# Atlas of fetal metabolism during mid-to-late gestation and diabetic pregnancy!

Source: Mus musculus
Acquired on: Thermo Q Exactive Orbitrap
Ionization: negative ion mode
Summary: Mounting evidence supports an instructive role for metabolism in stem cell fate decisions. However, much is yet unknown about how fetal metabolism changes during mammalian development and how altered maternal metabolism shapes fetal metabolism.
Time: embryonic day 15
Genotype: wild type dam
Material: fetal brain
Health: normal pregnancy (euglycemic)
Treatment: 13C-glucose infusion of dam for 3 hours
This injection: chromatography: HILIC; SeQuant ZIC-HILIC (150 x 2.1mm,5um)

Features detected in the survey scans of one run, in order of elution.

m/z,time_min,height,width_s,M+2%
320.8943,2.93,2.2e4,67,-
166.0602,2.93,2.0e4,44,-
167.0448,2.93,2.0e4,51,-
206.9487,2.93,1.6e4,63,-
290.0623,2.99,6.9e4,25,-
133.9903,2.99,4.1e4,35,-
252.0868,2.99,3.6e4,51,-
263.0435,2.99,3.3e4,22,-
460.1922,2.99,2.8e4,22,-
182.9467,2.99,2.7e4,44,-
197.9621,2.99,2.6e4,25,-
284.0881,2.99,2.6e4,47,-
397.1715,2.99,2.5e4,25,-
160.0965,2.99,2.1e4,48,-
164.9841,2.99,2.1e4,63,-
227.0663,3.04,1.8e5,32,7
220.9351,3.04,3.8e4,92,-
215.1027,3.04,3.6e4,51,-
192.0323,3.04,3.1e4,51,-
119.0700,3.04,2.6e4,28,-
136.9978,3.04,2.5e4,19,-
182.9765,3.04,2.3e4,111,-
445.0772,3.04,2.0e4,22,-
186.1489,3.04,1.8e4,41,-
446.1767,3.09,1.6e5,28,8
255.0880,3.09,5.2e4,41,-
281.0885,3.09,2.9e4,35,-
111.0069,3.09,2.9e4,51,-
230.1387,3.09,1.9e4,44,-
249.0486,3.09,1.9e4,32,-
314.1349,3.09,1.7e4,60,-
462.0922,3.09,1.6e4,13,-
163.0702,3.14,1.2e5,38,-
182.9376,3.14,9.6e4,19,-
182.9913,3.14,9.6e4,35,-
261.0431,3.14,6.1e4,38,-
149.0455,3.14,3.5e4,41,-
152.0450,3.14,2.6e4,41,-
222.0762,3.14,2.5e4,51,-
166.0779,3.14,2.4e4,35,-
292.1395,3.14,1.9e4,41,-
89.0504,3.14,1.6e4,38,-
704.3913,3.14,1.5e4,32,-
236.0038,3.14,1.5e4,60,-
182.8963,3.20,1.0e5,51,-
429.1897,3.20,8.2e4,41,-
218.0678,3.20,6.8e4,35,-
218.1363,3.20,6.1e4,22,-
215.0664,3.20,4.9e4,48,-
218.1114,3.20,4.8e4,48,-
162.0668,3.20,4.4e4,35,-
436.1132,3.20,4.3e4,32,-
186.0394,3.20,4.3e4,35,-
182.9738,3.20,3.7e4,315,-
451.1719,3.20,3.0e4,38,-
310.1149,3.20,2.8e4,35,-
219.1000,3.20,2.7e4,47,-
112.0389,3.20,2.1e4,111,-
218.0812,3.20,1.6e4,38,-
476.1868,3.20,1.5e4,19,-
281.0982,3.25,2.1e5,38,-
103.9975,3.25,1.1e5,431,-
262.0665,3.25,5.9e4,41,-
218.0647,3.25,5.5e4,16,-
254.0793,3.25,4.1e4,35,-
309.1118,3.25,3.5e4,47,-
321.0797,3.25,3.2e4,38,-
182.0449,3.25,3.0e4,32,-
259.0135,3.25,2.9e4,44,-
184.9684,3.25,2.2e4,70,-
218.0880,3.25,2.0e4,35,-
166.0604,3.25,1.9e4,19,-
225.0868,3.25,1.6e4,67,-
240.0845,3.30,2.4e5,44,-
392.0676,3.30,1.9e5,32,7
163.0169,3.30,1.5e5,29,-
400.0531,3.30,1.1e5,35,-
183.0272,3.30,8.7e4,47,-
132.0111,3.30,7.1e4,35,-
218.1397,3.30,6.4e4,32,-
276.9309,3.30,6.0e4,86,-
298.9126,3.30,4.9e4,86,-
202.0711,3.30,3.9e4,82,-
456.2340,3.30,3.6e4,32,-
208.0275,3.30,3.5e4,29,-
336.8975,3.30,3.4e4,142,-
182.9964,3.30,3.1e4,196,-
111.0311,3.30,3.0e4,19,-
399.0569,3.30,2.8e4,35,-
445.1986,3.30,2.8e4,35,-
136.0060,3.30,2.7e4,29,-
218.0581,3.30,1.9e4,32,-
218.1457,3.30,1.9e4,32,-
136.9899,3.30,1.7e4,101,-
382.1276,3.30,1.7e4,25,-
157.0604,3.30,1.6e4,92,-
470.0075,3.30,1.6e4,73,-
410.0410,3.30,1.5e4,76,-
275.9344,3.30,1.5e4,67,-
218.1205,3.30,1.5e4,51,-
212.0012,3.35,1.5e5,16,-
322.0761,3.35,1.3e5,44,-
257.0770,3.35,4.8e4,41,-
459.1948,3.35,3.3e4,32,-
151.0111,3.35,3.3e4,25,-
214.0348,3.35,2.7e4,29,-
137.0260,3.35,2.4e4,98,-
179.0338,3.35,2.2e4,38,-
257.9239,3.35,2.0e4,86,-
244.0989,3.35,1.9e4,51,-
112.0156,3.35,1.9e4,13,-
322.1068,3.35,1.8e4,16,-
382.1813,3.35,1.5e4,19,-
422.0353,3.35,1.5e4,38,-
73.0280,3.41,8.1e4,86,-
188.0552,3.41,7.8e4,82,-
218.0170,3.41,7.0e4,41,-
218.1135,3.41,6.2e4,38,-
218.1903,3.41,5.5e4,35,-
180.0402,3.41,5.3e4,35,-
146.0807,3.41,5.0e4,44,-
266.0886,3.41,3.3e4,38,-
256.0585,3.41,2.8e4,44,-
110.9875,3.41,2.7e4,32,-
363.1399,3.41,2.4e4,16,-
134.9716,3.41,1.9e4,67,-
221.0292,3.41,1.8e4,22,-
346.0482,3.41,1.6e4,28,-
470.0440,3.41,1.5e4,25,-
144.0288,3.46,9.1e4,38,-
180.0325,3.46,6.1e4,57,-
194.9049,3.46,4.3e4,51,-
409.1817,3.46,3.9e4,16,-
133.0595,3.46,3.1e4,38,-
218.1343,3.46,2.2e4,47,-
344.1453,3.46,1.9e4,44,-
207.0864,3.46,1.9e4,29,-
243.0800,3.51,5.6e4,44,-
256.0930,3.51,4.7e4,35,-
218.0938,3.51,4.3e4,47,-
166.0447,3.51,2.1e4,66,-
86.0233,3.51,1.5e4,76,-
164.0010,3.57,1.9e5,32,-
408.1137,3.57,1.3e5,25,-
88.0390,3.57,8.4e4,60,-
394.0912,3.57,4.4e4,25,-
184.9531,3.57,2.6e4,76,-
182.9788,3.57,2.5e4,29,-
240.0977,3.57,1.5e4,19,-
193.0809,3.62,1.8e5,44,-
144.0651,3.62,6.7e4,51,-
210.9850,3.62,6.3e4,35,-
181.0259,3.62,4.2e4,48,-
110.9743,3.62,3.3e4,19,-
430.0953,3.62,2.4e4,22,-
182.9818,3.62,2.2e4,28,-
306.0258,3.62,2.1e4,16,-
407.1094,3.62,1.9e4,16,-
416.0994,3.62,1.8e4,16,-
250.9777,3.62,1.6e4,22,-
178.9927,3.62,1.6e4,22,-
187.9987,3.67,1.1e5,32,-
182.9546,3.67,9.7e4,177,-
198.9531,3.67,8.2e4,108,-
166.0109,3.67,6.3e4,19,-
400.0906,3.67,4.7e4,41,-
167.0162,3.67,4.7e4,38,-
166.0239,3.67,4.7e4,41,-
184.9517,3.67,3.1e4,114,-
190.0168,3.67,3.1e4,35,-
417.9595,3.67,2.9e4,22,-
489.1009,3.67,2.7e4,19,-
378.0101,3.67,2.6e4,13,-
357.0965,3.67,2.0e4,19,-
461.9663,3.67,2.0e4,13,-
443.9556,3.67,2.0e4,22,-
371.0370,3.67,1.8e4,22,-
215.1278,3.67,1.8e4,57,-
203.1028,3.67,1.7e4,22,-
174.0547,3.67,1.7e4,19,-
183.0284,3.72,1.1e5,25,-
79.9555,3.72,9.2e4,25,-
377.1047,3.72,5.8e4,32,-
100.0026,3.72,5.5e4,25,-
370.9540,3.72,4.3e4,29,-
72.9917,3.72,4.2e4,35,-
185.0266,3.72,3.8e4,152,-
355.0243,3.72,2.8e4,19,-
227.9913,3.72,2.7e4,22,-
301.0716,3.72,2.1e4,19,-
422.0727,3.72,1.6e4,19,-
148.0060,3.72,1.5e4,19,-
339.9820,3.78,1.7e5,29,11
142.0495,3.78,8.4e4,57,-
105.0453,3.78,8.2e4,32,-
104.0419,3.78,6.8e4,48,-
258.9202,3.78,6.8e4,86,-
386.0391,3.78,3.2e4,16,-
197.9567,3.78,2.3e4,98,-
166.0018,3.78,2.3e4,25,-
